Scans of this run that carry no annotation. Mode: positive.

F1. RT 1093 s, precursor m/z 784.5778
**> 25 %** 502.4930,504.1951,520.2406,534.8694,538.3429,547.4594,599.3950,599.7744,613.3605,627.1494,634.9905,672.6155,686.2422,709.3967,722.7437,724.5385,725.5787,725.9559,736.2680,737.3231,738.4995,742.1450,746.9592,748.7484,753.2604,759.6974,761.2476,761.9577,763.4618,765.0894,765.5779,765.9868,766.2708,767.2847,770.1470,782.6323

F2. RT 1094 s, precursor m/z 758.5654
**> 25 %** 299.9539,393.3654,414.9107,428.8881,502.2024,561.0234,610.9414,613.6783,614.9912,656.6711,659.8232,679.2326,710.3071,711.4260,713.0295,713.3323,716.5192,717.0796,717.8065,718.2675,722.4918,725.2095,734.2826,734.6916,735.3971,736.2812,737.2844,738.4034,738.8425,739.3583,739.7134,740.5848,740.7944,741.4803,747.0943,747.9286

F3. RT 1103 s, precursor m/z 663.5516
**> 25 %** 543.3206,551.2458,607.2924
**≤ 25 %** 218.1641,336.1542,337.1705,338.1787,354.1507,449.2876,451.1302,456.2718,495.2877,496.2162,544.3479,545.3867,549.2683,549.6988,550.1879,550.6794,551.3793,552.2683,553.1820,582.1033,583.2991,584.4006,595.4282,597.5673,604.5454,608.3860,621.2960,639.5560,643.7133,644.9905,648.0956,649.0219,661.5046

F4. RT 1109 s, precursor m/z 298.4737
**> 25 %** 182.9904,199.9044,212.0530,274.9013,275.7132,281.1078
**≤ 25 %** 109.0489,168.1780,176.9907,223.0530,225.1167,230.8968,235.9899,240.1781,240.9467,252.9598,263.1769,268.9838,270.0211,273.7688,278.8649,282.8970,283.2744,285.0842

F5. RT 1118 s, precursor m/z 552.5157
**> 25 %** 361.8574
**≤ 25 %** 359.9441,362.8618,451.9983,453.0798,455.2040,472.3521,473.2652,474.0190,474.4913,489.6641,490.4839,491.0585,491.4568,491.7480,491.9146,492.1609,492.4835,492.7806,493.0945,493.4602,493.7154,493.9424,494.3549,494.9709,495.5340,498.0039,498.6637,503.4382,507.1043,515.7834,523.3889,523.8907,529.5760,534.0895,544.9569

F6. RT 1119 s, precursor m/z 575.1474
**> 25 %** 455.2774,456.3051,527.7177
**≤ 25 %** 373.9907,455.5206,478.1186,483.6588,494.1781,495.3033,495.4659,503.5170,512.1154,513.7139,514.6953,515.9614,516.9866,528.1276,528.5897,529.2375,529.7536,532.4481,533.5480,533.8338,534.5864,534.8835,535.1444,535.4928,536.1195,536.6727,537.4116,545.9625,551.4285,552.7125,556.4573,556.9285,558.5865

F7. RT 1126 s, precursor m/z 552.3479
**> 25 %** 361.8546
**≤ 25 %** 359.9356,362.9176,453.1694,455.2406,474.9317,475.7475,476.8410,479.9394,489.0205,489.5934,490.6999,491.0163,491.9850,492.2716,492.6739,493.1075,493.7119,493.9343,494.2049,494.9453,495.3528,495.9946,496.8294,497.4395,499.0638,504.5223,504.9600,507.8794,522.3422,523.4194,523.6356,524.2113,534.2426,535.2000,540.9351

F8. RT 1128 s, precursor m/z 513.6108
**> 25 %** 330.8039,434.1980,435.2637,455.2357,472.9431,485.6793,485.8925,486.7654,487.4818,487.8822,489.5642,490.2532,491.0261,491.5904,491.7572,492.3553,493.3683,494.2567,494.5654,495.1992,495.7327,499.8249,502.7377,503.7466,505.1542,505.4866,505.8795,506.2186,506.6576,506.9843,507.7352,508.0759,510.0358,510.7682,511.7099,512.0590

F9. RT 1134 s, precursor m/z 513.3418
**> 25 %** 433.0314,443.1299,455.1409,465.9596,473.0331,476.6865,485.7499,486.6737,487.1738,487.7017,488.1393,488.5370,489.1419,489.9949,490.6749,491.7275,492.1571,492.8413,493.4993,493.8077,494.2218,494.5059,496.5973,497.0020,498.0748,502.2551,503.2024,503.5558,503.9872,504.8212,505.8337,506.9127,507.1711,507.4053,511.1568,511.7292

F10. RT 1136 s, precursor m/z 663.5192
**> 25 %** 336.1304,496.2960,549.2911,551.2239,552.1971,607.2529,608.2523
**≤ 25 %** 218.1662,327.0850,495.2402,497.2657,543.2761,550.8445,555.9991,567.8661,569.8983,570.4197,583.2834,589.7236,605.3935,607.4650,609.3848,611.8655,613.2599,616.9614,618.5219,623.4513,633.2741,638.9288,641.2045,645.7136,647.3250,647.5565,648.3331,653.5905,661.4705

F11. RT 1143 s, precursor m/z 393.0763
**> 25 %** 149.0189,267.1253,268.1482,279.0102,375.2308
**≤ 25 %** 113.1320,137.1473,145.0841,166.8091,173.1845,181.0843,186.8657,198.9615,209.0844,221.1210,224.8967,225.1584,239.0536,241.0317,251.1442,252.0527,269.1086,280.0843,285.1785,291.1100,296.0217,310.2423,323.0844,338.1780,347.7402,357.2404,363.1472,364.0844,371.6780,376.2146,377.7536

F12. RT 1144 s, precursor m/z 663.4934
**> 25 %** 551.2783,552.2251,607.3077,608.3389
**≤ 25 %** 336.1089,337.1776,365.2717,445.6786,449.0541,459.8032,486.4912,495.1795,496.2094,497.1699,497.4103,523.9280,549.2710,550.8821,551.6178,553.1455,574.7094,584.6786,587.5219,602.8809,605.0545,607.4717,615.8030,617.4905,622.8344,632.9280,634.5534,637.7810,641.2684,644.2098,648.3995,660.1468

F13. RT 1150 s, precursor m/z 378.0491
**> 25 %** 157.0901,159.0482,169.1154,171.1608,196.9798,200.0843,250.9633,253.1294,280.9282,309.2025,332.1771,333.0955
**≤ 25 %** 121.1154,145.0752,149.1470,158.1782,180.9594,186.9592,198.0979,213.1780,223.0217,229.9595,241.1155,251.2015,252.2092,264.0221,267.0782,295.1560,295.3331,307.2977,318.0222,321.2325,323.3348,350.0306,362.1470,375.4537

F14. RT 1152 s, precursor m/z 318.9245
**> 25 %** 231.0074,249.0086,267.0417,283.1395,299.0926,301.0645
**≤ 25 %** 112.0848,137.1780,155.1154,156.9873,162.0218,182.9910,192.0530,203.0484,205.0416,213.0529,215.0034,217.0592,218.1479,232.0061,233.1159,237.0219,241.9906,251.0326,255.1383,257.1467,259.1780,264.9732,270.9294,273.1169,284.0502,289.7408,291.7900,302.0104,302.1769,306.2606

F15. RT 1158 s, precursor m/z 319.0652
**> 25 %** 283.1150,301.0661
**≤ 25 %** 135.0843,137.0216,161.1463,181.1441,213.1614,215.0204,217.0226,222.0220,227.1466,228.9282,230.9547,247.0840,249.0092,255.0842,256.0679,257.0531,258.0459,259.0215,265.0591,266.0535,266.9538,271.3030,272.9242,275.1012,280.9905,284.0316,284.2729,296.7735,297.8031,299.1223,300.1585,301.7451,302.2049,303.0842

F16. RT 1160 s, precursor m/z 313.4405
**> 25 %** 109.1148,117.1465,123.0862,137.1156,151.0533,174.1779,186.1464,201.0219,208.9905,239.2092,241.0215,243.0527,251.0528,255.0532,287.8031,288.8033,289.7405,294.0599,295.1155,295.8040,303.1155,310.8068
**≤ 25 %** 100.9893,125.0491,152.1565,158.8994,165.1107,185.0220,203.0798,215.0211,258.1458,269.8296,281.1767,293.7400

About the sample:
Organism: Fungi
MS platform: amaZon X
Preparation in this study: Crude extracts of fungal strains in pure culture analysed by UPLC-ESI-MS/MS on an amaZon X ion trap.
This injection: setting: root endosphere isolate; method: UPLC-ESI-MS/MS, amaZon X; material: crude extract of pure fungal culture
Study: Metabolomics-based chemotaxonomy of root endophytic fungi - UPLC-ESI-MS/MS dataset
